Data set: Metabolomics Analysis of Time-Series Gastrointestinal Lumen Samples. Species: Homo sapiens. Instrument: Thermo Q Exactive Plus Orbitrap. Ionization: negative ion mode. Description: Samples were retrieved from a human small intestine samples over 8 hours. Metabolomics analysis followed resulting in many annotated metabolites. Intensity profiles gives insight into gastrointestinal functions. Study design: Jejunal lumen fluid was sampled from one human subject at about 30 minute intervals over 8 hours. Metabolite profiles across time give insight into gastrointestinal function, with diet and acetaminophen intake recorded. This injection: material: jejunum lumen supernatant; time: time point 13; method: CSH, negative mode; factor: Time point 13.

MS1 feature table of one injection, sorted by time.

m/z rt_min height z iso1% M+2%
345.2398 1.92 3.7e5 - - -
429.2214 1.92 1.1e5 - - -
443.2370 1.93 7.2e5 - - -
212.0582 1.93 6.3e5 - - -
464.2814 1.93 5.9e5 - - -
343.2444 1.93 5.2e5 - - -
156.9957 1.93 3.5e5 - - -
455.1926 1.93 3.5e5 - - -
363.2139 1.93 3.0e5 - - -
325.2371 1.93 5.9e5 - - -
663.4557 1.93 5.2e5 - - -
437.2199 1.93 4.2e5 - - -
141.0180 1.93 1.7e5 - - -
505.3728 1.94 1.6e5 - - -
304.2107 1.95 3.9e5 - - -
135.0341 1.95 2.8e5 - - -
444.2406 1.95 1.5e5 - - -
423.2178 1.95 1.2e5 - - -
519.2229 1.96 1.0e5 - - -
137.0258 1.98 4.1e5 - - -
202.9860 1.98 1.6e5 - - -
209.9331 1.98 1.5e5 - - -
136.9351 1.98 9.7e4 - - -
212.0513 1.99 2.1e5 - - -
212.1330 2.00 9.5e5 1 11 -
310.9009 2.00 2.4e5 - - -
517.3364 2.00 1.3e5 - - -
336.0796 2.00 1.1e5 - - -
327.2890 2.01 8.9e5 1 23 -
577.3571 2.01 6.8e5 1 34 -
553.3127 2.01 6.8e5 1 27 32
114.9346 2.01 1.4e5 - - -
582.3761 2.01 1.3e5 - - -
213.0193 2.01 1.3e5 - - -
200.9484 2.01 1.1e5 - - -
141.9808 2.01 1.0e5 - - -
137.0257 2.02 3.4e5 - - -
353.0865 2.02 2.4e5 - - -
292.9447 2.02 1.8e5 - - -
175.9516 2.02 8.9e4 - - -
414.8855 2.03 1.8e5 - - -
236.9152 2.03 1.2e5 - - -
314.9264 2.04 3.1e5 - - -
212.0437 2.04 1.0e5 - - -
124.9666 2.04 1.6e5 - - -
496.8886 2.04 1.0e5 - - -
234.9195 2.05 3.3e5 - - -
144.9729 2.05 1.4e5 - - -
287.9102 2.05 1.3e5 - - -
364.8877 2.05 9.6e4 - - -
116.0237 2.06 1.1e5 - - -
199.1691 2.06 1.0e5 - - -
157.0854 2.06 1.0e5 - - -
201.0240 2.06 1.0e5 - - -
375.2737 2.06 1.1e5 - - -
212.0474 2.07 1.5e5 - - -
418.9115 2.07 1.4e5 - - -
215.0085 2.07 1.3e5 - - -
236.9702 2.08 1.1e5 - - -
413.2892 2.09 9.3e5 1 27 -
137.0258 2.09 3.3e5 - - -
399.2734 2.09 1.3e5 - - -
363.2196 2.09 9.1e4 - - -
389.2449 2.09 3.5e5 1 30 41
246.9800 2.09 1.4e5 - - -
396.9291 2.10 1.8e5 - - -
349.2348 2.10 1.4e5 - - -
118.9679 2.10 1.0e5 - - -
254.9597 2.11 2.7e5 - - -
116.9708 2.11 2.1e5 - - -
374.8931 2.11 1.6e5 - - -
265.1467 2.11 9.6e4 - - -
301.2160 2.12 6.8e5 1 24 -
181.0078 2.12 9.4e4 - - -
276.9415 2.12 8.9e4 - - -
299.0049 2.12 1.4e5 - - -
218.0051 2.12 1.2e5 - - -
463.2872 2.13 9.8e4 - - -
211.2247 2.14 2.0e5 - - -
220.0188 2.14 1.5e5 - - -
213.1325 2.14 1.3e5 - - -
370.8670 2.14 9.9e4 - - -
210.9303 2.15 5.6e5 - - -
288.9076 2.15 3.1e5 - - -
116.9268 2.15 1.4e5 - - -
370.2422 2.15 1.0e5 - - -
286.9107 2.16 5.7e5 - - -
409.2432 2.16 1.3e5 - - -
415.3051 2.17 1.3e5 - - -
173.9559 2.17 4.4e5 1 19 -
184.0419 2.17 3.7e5 - - -
419.2554 2.17 1.7e5 - - -
213.1353 2.17 1.3e5 - - -
741.4257 2.17 9.7e4 - - -
201.9481 2.17 9.7e4 - - -
146.0231 2.17 9.5e4 - - -
568.3598 2.18 4.7e5 1 33 -
137.0258 2.18 4.4e5 - - -
233.9227 2.18 2.4e5 - - -
664.3787 2.18 2.3e5 - - -
